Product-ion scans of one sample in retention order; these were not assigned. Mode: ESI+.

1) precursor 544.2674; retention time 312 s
	121.070|36
	142.939|55
	148.004|36
	154.969|40
	194.994|38
	201.158|43
	207.022|40
	273.112|35
	413.310|49
	544.266|1000

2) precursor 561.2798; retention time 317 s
	142.937|1000
	147.995|93
	184.073|152
	439.324|70
	440.326|60
	441.342|57
	524.272|81
	526.284|78
	540.272|150
	559.273|76

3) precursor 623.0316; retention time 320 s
	393.970|188
	413.977|185
	415.973|167
	455.988|192
	475.994|215
	477.988|428
	540.004|937
	541.007|115
	558.016|327
	623.031|1000

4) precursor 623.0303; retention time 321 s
	331.953|116
	393.971|236
	413.976|142
	415.972|143
	455.987|197
	475.992|208
	477.988|414
	540.006|1000
	558.016|340
	623.033|947

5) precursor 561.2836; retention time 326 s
	142.938|1000
	148.003|278
	201.164|50
	380.183|43
	381.315|47
	441.319|69
	526.303|107
	527.305|45
	528.310|239
	561.284|267

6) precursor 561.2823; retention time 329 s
	142.937|1000
	144.939|68
	148.003|243
	161.126|50
	215.178|48
	441.334|54
	526.300|146
	528.237|60
	528.311|210
	561.284|287

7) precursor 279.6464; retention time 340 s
	104.100|150
	124.996|197
	181.025|304
	184.073|1000
	185.077|125
	190.963|287
	216.980|216
	239.996|121
	240.099|849
	241.089|136

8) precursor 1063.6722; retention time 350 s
	104.106|421
	184.074|812
	483.246|317
	518.325|195
	520.338|1000
	521.341|282
	542.320|764
	543.327|204
	544.337|933
	545.340|244

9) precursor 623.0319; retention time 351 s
	331.950|132
	393.971|221
	413.977|147
	415.976|132
	455.984|149
	475.998|223
	477.985|362
	540.002|1000
	558.016|317
	623.027|858

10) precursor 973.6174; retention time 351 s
	104.107|430
	184.071|474
	459.248|453
	460.247|140
	496.335|499
	497.342|156
	518.317|1000
	519.324|319
	520.341|675
	521.351|199

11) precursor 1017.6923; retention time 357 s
	104.106|178
	184.074|1000
	185.077|55
	459.249|187
	496.337|383
	497.342|120
	518.322|806
	519.321|163
	520.341|158
	522.352|245

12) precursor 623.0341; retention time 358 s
	331.954|116
	393.969|295
	413.974|161
	415.971|134
	455.985|147
	475.986|187
	477.987|384
	540.008|1000
	558.021|313
	623.032|963

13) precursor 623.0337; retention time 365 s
	331.954|153
	393.969|200
	413.976|201
	415.971|180
	455.987|244
	475.989|178
	477.988|411
	540.007|1000
	558.023|321
	623.031|957

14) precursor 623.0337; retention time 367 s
	331.953|150
	393.970|234
	415.967|114
	455.983|187
	475.989|263
	477.991|457
	540.005|1000
	541.009|140
	558.015|294
	623.027|900

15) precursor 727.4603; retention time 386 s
	184.074|34
	487.290|5
	727.460|1000

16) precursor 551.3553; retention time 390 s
	104.087|18
	104.107|116
	124.998|21
	184.073|695
	185.075|61
	258.111|15
	367.320|19
	489.282|17
	532.369|23
	551.355|1000

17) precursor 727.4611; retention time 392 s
	104.109|36
	122.105|21
	125.003|23
	140.066|29
	184.073|416
	375.251|25
	487.274|36
	518.298|25
	542.482|31
	727.461|1000

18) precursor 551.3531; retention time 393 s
	104.107|101
	125.001|39
	171.064|32
	184.073|641
	185.077|46
	198.972|70
	463.217|59
	475.168|17
	475.209|22
	551.354|1000

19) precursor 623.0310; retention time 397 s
	331.952|155
	393.970|295
	413.975|155
	415.966|140
	455.985|178
	475.990|275
	477.989|390
	540.004|1000
	558.016|341
	623.027|819

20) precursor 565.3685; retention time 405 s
	98.983|43
	154.999|46
	184.071|174
	337.187|46
	359.165|39
	478.327|38
	507.240|90
	565.367|1000

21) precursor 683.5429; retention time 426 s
	184.011|55
	184.074|555
	333.250|50
	351.238|83
	353.186|92
	353.266|1000
	354.268|237
	357.234|69
	503.372|82
	622.035|54

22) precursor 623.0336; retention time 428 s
	331.952|147
	393.968|283
	413.976|234
	415.973|231
	455.988|216
	475.994|361
	477.988|397
	540.007|1000
	558.016|298
	623.029|866

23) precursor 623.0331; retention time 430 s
	351.959|138
	393.971|253
	415.967|188
	455.988|240
	475.993|252
	477.987|464
	540.010|1000
	541.013|157
	558.012|375
	623.030|924

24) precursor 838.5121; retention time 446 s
	146.984|282
	184.072|1000
	185.087|82
	301.197|116
	597.483|230
	598.492|122
	721.475|112
	780.551|234
	781.560|153
	782.567|78

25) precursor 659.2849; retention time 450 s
	173.125|43
	184.072|328
	265.145|29
	335.263|30
	337.097|27
	338.146|31
	464.274|27
	659.284|1000

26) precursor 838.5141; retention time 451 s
	146.983|212
	184.074|1000
	597.415|78
	597.456|91
	597.489|228
	652.592|78
	721.384|81
	721.483|141
	780.540|170
	781.552|82

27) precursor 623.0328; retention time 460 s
	289.943|107
	393.973|213
	413.974|127
	415.971|115
	455.980|197
	475.994|239
	477.990|340
	540.008|1000
	558.016|266
	623.030|776

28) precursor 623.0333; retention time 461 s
	393.967|160
	415.974|144
	445.365|146
	455.993|215
	475.988|240
	477.989|486
	540.005|1000
	541.002|155
	558.014|290
	623.032|898

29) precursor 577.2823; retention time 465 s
	184.046|59
	184.074|129
	195.098|37
	214.188|39
	303.140|36
	304.959|36
	444.377|35
	459.261|73
	503.254|47
	577.278|1000

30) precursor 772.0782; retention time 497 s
	146.981|107
	184.072|1000
	185.077|59
	577.521|33
	599.500|65
	600.501|27
	723.489|78
	724.499|39
	760.582|115
	761.587|42

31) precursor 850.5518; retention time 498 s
	146.981|900
	184.074|481
	577.520|214
	599.511|417
	600.502|160
	723.495|667
	724.500|205
	782.565|1000
	783.571|558
	784.589|116

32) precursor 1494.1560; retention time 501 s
	184.072|1000
	734.568|459
	735.565|137
	736.570|58
	756.561|89
	760.583|475
	761.590|203
	782.568|356
	783.562|102
	1494.168|200

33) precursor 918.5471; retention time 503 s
	146.981|537
	184.073|68
	599.507|363
	600.498|160
	601.506|84
	723.500|311
	724.500|165
	782.567|1000
	783.577|348
	784.550|85

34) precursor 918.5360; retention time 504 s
	146.980|521
	184.074|142
	577.515|171
	599.492|391
	600.490|197
	723.479|359
	782.439|156
	782.565|1000
	783.580|401
	784.569|145

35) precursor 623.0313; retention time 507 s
	393.967|334
	413.970|162
	415.971|191
	455.989|238
	457.984|142
	475.987|232
	477.987|478
	540.004|967
	558.019|330
	623.029|1000

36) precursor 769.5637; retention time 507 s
	146.981|127
	184.072|1000
	185.077|64
	577.516|31
	599.501|93
	600.510|31
	723.490|108
	724.495|45
	760.586|140
	761.589|58

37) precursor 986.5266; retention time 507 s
	146.982|279
	599.500|160
	723.461|184
	723.501|377
	724.465|109
	724.496|123
	782.564|1000
	783.527|288
	783.566|391
	784.557|167

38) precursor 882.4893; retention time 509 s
	104.102|68
	146.982|89
	184.074|69
	305.979|1000
	306.982|133
	577.519|46
	599.497|56
	782.566|70
	783.578|59
	882.483|149

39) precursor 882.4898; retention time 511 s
	146.983|55
	184.074|50
	305.979|1000
	306.940|35
	306.976|117
	577.505|64
	723.486|44
	782.572|62
	783.568|61
	882.483|101

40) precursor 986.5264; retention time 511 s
	146.982|250
	184.076|129
	577.516|114
	599.504|195
	600.487|78
	723.495|350
	782.561|1000
	783.511|100
	783.569|464
	784.556|138

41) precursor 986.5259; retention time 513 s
	146.983|359
	184.076|106
	599.503|206
	600.505|103
	723.452|159
	723.495|293
	724.502|189
	782.569|1000
	783.570|353
	784.572|127

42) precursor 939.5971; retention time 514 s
	146.974|14
	184.075|17
	301.177|8
	661.390|15
	723.508|9
	782.546|14
	783.578|19
	937.520|9
	937.577|18
	939.596|1000

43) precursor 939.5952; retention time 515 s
	146.978|11
	184.073|18
	599.485|10
	600.487|13
	723.512|11
	782.563|28
	783.557|11
	937.516|11
	937.615|23
	939.596|1000

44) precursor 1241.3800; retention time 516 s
	184.073|65
	723.490|47
	756.546|54
	760.560|38
	761.596|30
	782.571|1000
	783.578|424
	784.555|123
	785.573|33
	850.548|26

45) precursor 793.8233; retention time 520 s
	146.951|27
	146.980|78
	184.073|612
	185.077|110
	186.081|41
	186.223|86
	397.411|1000
	398.416|283
	399.416|40
	599.488|49

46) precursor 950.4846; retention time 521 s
	146.978|489
	164.993|103
	577.524|222
	599.499|425
	600.510|103
	723.498|379
	724.493|246
	782.567|1000
	783.566|521
	784.562|105

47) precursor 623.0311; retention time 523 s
	393.967|242
	413.973|147
	455.985|236
	475.995|233
	477.984|430
	540.007|922
	558.016|273
	620.115|252
	621.117|207
	623.035|1000

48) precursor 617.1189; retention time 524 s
	125.022|22
	223.062|46
	264.277|21
	299.045|35
	301.021|33
	311.306|37
	355.077|26
	540.025|26
	615.431|40
	617.116|1000

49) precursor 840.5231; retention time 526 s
	146.981|1000
	184.073|754
	577.500|194
	599.501|629
	723.461|431
	723.501|567
	724.501|273
	782.469|189
	782.574|872
	783.569|277

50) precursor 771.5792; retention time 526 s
	146.981|169
	184.072|1000
	185.075|69
	577.520|43
	599.490|67
	723.494|98
	724.486|47
	756.553|34
	760.588|134
	761.585|69

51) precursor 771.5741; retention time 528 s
	146.981|132
	184.072|1000
	185.076|60
	577.508|47
	599.500|93
	600.502|20
	723.482|63
	724.489|44
	760.581|123
	761.598|64

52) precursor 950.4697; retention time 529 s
	146.982|696
	577.475|253
	577.523|231
	599.508|321
	600.503|134
	723.489|689
	724.499|180
	782.569|1000
	783.575|582
	784.561|215

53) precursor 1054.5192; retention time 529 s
	146.979|310
	184.071|120
	305.982|146
	599.509|149
	600.509|104
	723.499|269
	724.493|117
	782.567|1000
	783.579|497
	784.585|175

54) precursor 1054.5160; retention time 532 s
	146.978|140
	305.976|181
	599.500|100
	600.475|80
	723.503|252
	782.570|1000
	783.572|354
	784.568|102
	850.553|69
	851.552|67

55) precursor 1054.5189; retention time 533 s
	146.982|350
	305.979|141
	599.506|188
	723.496|210
	724.496|116
	756.544|76
	782.568|1000
	783.570|528
	784.554|79
	784.596|110

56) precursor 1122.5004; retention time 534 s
	146.985|138
	599.497|141
	723.481|147
	724.493|72
	782.564|1000
	783.460|76
	783.575|379
	784.438|81
	784.580|183
	850.544|184

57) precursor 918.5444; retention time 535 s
	146.982|536
	577.508|228
	599.493|319
	600.507|144
	723.492|515
	724.505|211
	782.469|138
	782.570|1000
	783.571|565
	784.583|151

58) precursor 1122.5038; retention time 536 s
	184.075|144
	599.500|86
	723.483|182
	724.489|103
	782.440|86
	782.568|1000
	783.567|524
	784.520|57
	784.571|121
	850.548|132

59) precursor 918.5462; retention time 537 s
	146.981|708
	184.079|91
	577.519|195
	599.499|501
	600.503|138
	723.483|477
	724.502|211
	782.567|1000
	783.573|448
	784.575|121

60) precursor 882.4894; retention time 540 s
	146.977|115
	226.950|114
	305.979|1000
	306.977|306
	307.978|74
	599.493|79
	723.439|64
	724.499|64
	782.566|112
	882.487|111

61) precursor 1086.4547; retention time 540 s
	146.981|154
	226.952|83
	600.506|91
	723.448|134
	723.498|198
	782.468|170
	782.569|1000
	783.574|333
	784.589|143
	810.601|81

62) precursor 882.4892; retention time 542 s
	146.977|126
	216.924|61
	305.977|1000
	306.980|220
	459.383|104
	459.420|117
	460.390|72
	723.510|77
	782.580|223
	783.578|72

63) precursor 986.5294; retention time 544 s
	146.981|281
	226.951|89
	577.518|82
	599.502|131
	600.498|138
	723.492|353
	724.492|98
	782.567|1000
	783.566|462
	784.577|151

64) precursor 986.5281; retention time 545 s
	146.979|245
	164.990|75
	577.507|88
	599.498|165
	723.495|227
	724.494|95
	782.571|1000
	783.481|91
	783.577|556
	784.536|90

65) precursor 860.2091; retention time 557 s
	146.978|57
	158.964|93
	226.952|109
	856.212|524
	857.044|87
	857.210|1000
	858.049|85
	858.115|182
	858.212|591
	860.207|238

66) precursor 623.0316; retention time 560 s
	216.926|160
	226.954|182
	351.963|200
	393.966|184
	455.993|161
	475.992|337
	477.991|266
	540.004|996
	558.015|392
	623.036|1000

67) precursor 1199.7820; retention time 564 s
	146.988|24
	723.490|14
	782.578|14
	783.563|13
	785.364|13
	1197.700|30
	1197.776|50
	1199.783|1000

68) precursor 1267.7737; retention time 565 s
	1199.441|47
	1199.621|105
	1199.774|1000
	1200.609|85
	1200.786|687
	1201.670|114
	1201.789|176
	1201.860|67
	1202.756|103
	1202.793|116

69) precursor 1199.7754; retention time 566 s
	216.922|17
	226.956|23
	430.922|18
	782.571|40
	845.579|23
	922.585|19
	1197.737|24
	1199.769|1000

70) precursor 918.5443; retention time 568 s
	146.982|337
	577.522|118
	599.502|271
	600.491|130
	723.487|401
	724.501|167
	782.558|1000
	783.490|112
	783.567|348
	784.572|100

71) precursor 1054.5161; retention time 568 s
	146.982|335
	599.499|118
	723.498|327
	724.488|161
	782.568|1000
	783.409|83
	783.562|531
	784.495|80
	784.543|80
	850.547|86

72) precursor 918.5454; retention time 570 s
	146.982|715
	577.536|120
	599.502|354
	600.504|121
	723.495|504
	724.503|199
	782.467|138
	782.566|1000
	783.576|590
	784.563|128

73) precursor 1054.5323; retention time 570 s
	146.980|135
	226.946|121
	599.449|73
	599.510|222
	723.489|247
	724.505|107
	725.499|63
	782.569|1000
	783.563|385
	784.570|167

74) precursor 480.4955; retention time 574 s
	125.135|27
	186.221|868
	187.223|145
	229.214|43
	268.237|71
	268.300|1000
	269.301|302
	270.306|53
	477.434|27
	480.495|353

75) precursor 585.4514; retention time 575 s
	110.111|34
	158.967|62
	164.929|41
	184.889|45
	226.951|67
	453.481|63
	529.378|48
	531.384|36
	583.479|52
	585.449|1000

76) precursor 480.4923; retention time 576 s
	182.159|33
	186.183|51
	186.217|423
	187.225|210
	268.300|1000
	269.275|85
	269.304|246
	270.310|35
	343.227|38
	480.499|346

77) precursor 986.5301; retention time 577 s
	146.981|233
	577.510|71
	599.495|160
	723.494|252
	724.499|139
	782.346|83
	782.561|1000
	783.563|472
	784.557|77
	850.559|91

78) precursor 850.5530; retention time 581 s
	146.981|833
	577.506|223
	578.517|163
	599.496|626
	600.503|290
	723.489|603
	724.489|263
	782.565|1000
	783.567|649
	784.580|279

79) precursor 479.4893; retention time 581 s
	158.961|49
	174.046|52
	186.218|509
	187.226|71
	212.236|70
	216.925|54
	268.204|43
	268.297|1000
	269.305|233
	479.484|792

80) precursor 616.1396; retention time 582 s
	167.056|56
	239.094|59
	240.096|49
	241.093|94
	300.058|41
	301.058|69
	356.069|50
	357.068|100
	358.062|73
	616.139|1000

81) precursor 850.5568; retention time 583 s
	146.980|809
	577.521|380
	578.510|135
	599.501|426
	600.501|366
	723.493|680
	724.497|293
	782.566|1000
	783.562|450
	784.576|203

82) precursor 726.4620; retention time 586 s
	685.434|1000
	686.438|460
	687.441|112

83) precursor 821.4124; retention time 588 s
	158.965|59
	184.077|24
	226.955|42
	685.434|1000
	686.252|27
	686.433|475
	687.436|159
	726.435|28
	727.462|22

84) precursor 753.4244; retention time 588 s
	146.981|38
	184.072|57
	226.951|66
	615.489|115
	616.492|38
	663.460|38
	685.264|32
	685.434|1000
	686.436|420
	687.447|141

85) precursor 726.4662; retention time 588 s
	685.435|1000
	686.438|459
	687.442|107

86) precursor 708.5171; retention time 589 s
	439.206|236
	495.266|850
	496.277|225
	551.327|1000
	552.331|430
	607.392|609
	608.384|327
	641.503|157
	663.444|351
	664.472|215

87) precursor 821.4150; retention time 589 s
	158.965|115
	216.925|55
	226.951|181
	616.505|57
	617.508|56
	685.324|141
	685.434|1000
	686.437|382
	687.430|141
	756.562|62

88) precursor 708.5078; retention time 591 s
	439.203|211
	495.266|652
	496.270|292
	551.327|629
	552.336|291
	607.385|714
	608.386|221
	641.510|1000
	642.514|489
	663.452|242

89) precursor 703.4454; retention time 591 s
	158.960|182
	226.888|70
	226.952|1000
	227.952|62
	294.936|140
	400.981|71
	551.308|100
	641.525|69
	700.574|68
	701.389|66

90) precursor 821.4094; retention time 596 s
	158.964|153
	216.921|208
	226.949|339
	227.948|82
	275.899|70
	685.368|106
	685.440|1000
	686.441|262
	756.527|82
	756.577|134

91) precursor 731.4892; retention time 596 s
	158.967|47
	184.073|318
	216.917|48
	226.953|140
	686.313|43
	686.438|634
	687.289|49
	687.444|1000
	688.386|39
	688.456|248

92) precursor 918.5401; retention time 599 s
	146.983|636
	226.946|141
	577.523|150
	599.500|278
	600.499|87
	723.494|307
	724.497|245
	782.570|1000
	783.561|312
	784.599|87

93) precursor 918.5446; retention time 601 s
	146.982|785
	226.950|276
	577.516|148
	599.496|327
	600.506|144
	723.489|360
	724.454|128
	724.506|237
	782.565|1000
	783.569|482

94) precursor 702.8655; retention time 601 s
	109.074|32
	158.963|252
	226.951|1000
	227.959|64
	294.932|71
	362.928|105
	364.299|36
	567.454|39
	699.520|33
	700.436|56

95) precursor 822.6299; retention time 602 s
	146.983|110
	158.966|84
	226.951|105
	573.494|72
	685.404|142
	685.438|170
	686.439|84
	697.433|60
	697.480|76
	822.641|1000

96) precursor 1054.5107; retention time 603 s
	146.983|167
	226.951|360
	294.935|143
	599.494|126
	723.494|358
	782.454|204
	782.564|1000
	783.495|183
	783.554|400
	784.571|137

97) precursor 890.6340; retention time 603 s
	158.969|170
	218.917|79
	226.951|411
	243.935|87
	362.922|69
	756.546|90
	822.647|1000
	823.514|77
	823.633|395
	824.651|173

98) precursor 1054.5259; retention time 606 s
	146.982|299
	226.954|132
	599.471|122
	599.505|116
	723.351|89
	723.494|200
	724.521|97
	782.571|1000
	783.578|360
	784.582|104

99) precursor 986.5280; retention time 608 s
	146.979|395
	158.963|144
	226.948|191
	481.497|210
	507.512|216
	599.501|229
	723.495|529
	782.558|1000
	783.574|459
	850.555|154

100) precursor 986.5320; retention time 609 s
	146.985|234
	226.950|242
	481.506|126
	507.527|174
	599.511|234
	600.506|135
	723.491|321
	782.558|1000
	783.573|451
	784.575|182

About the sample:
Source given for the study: animalia
Mass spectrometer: maXis
Preparation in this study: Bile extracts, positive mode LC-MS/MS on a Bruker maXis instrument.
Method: positive mode LC-MS/MS, maXis
Material: bile
Project: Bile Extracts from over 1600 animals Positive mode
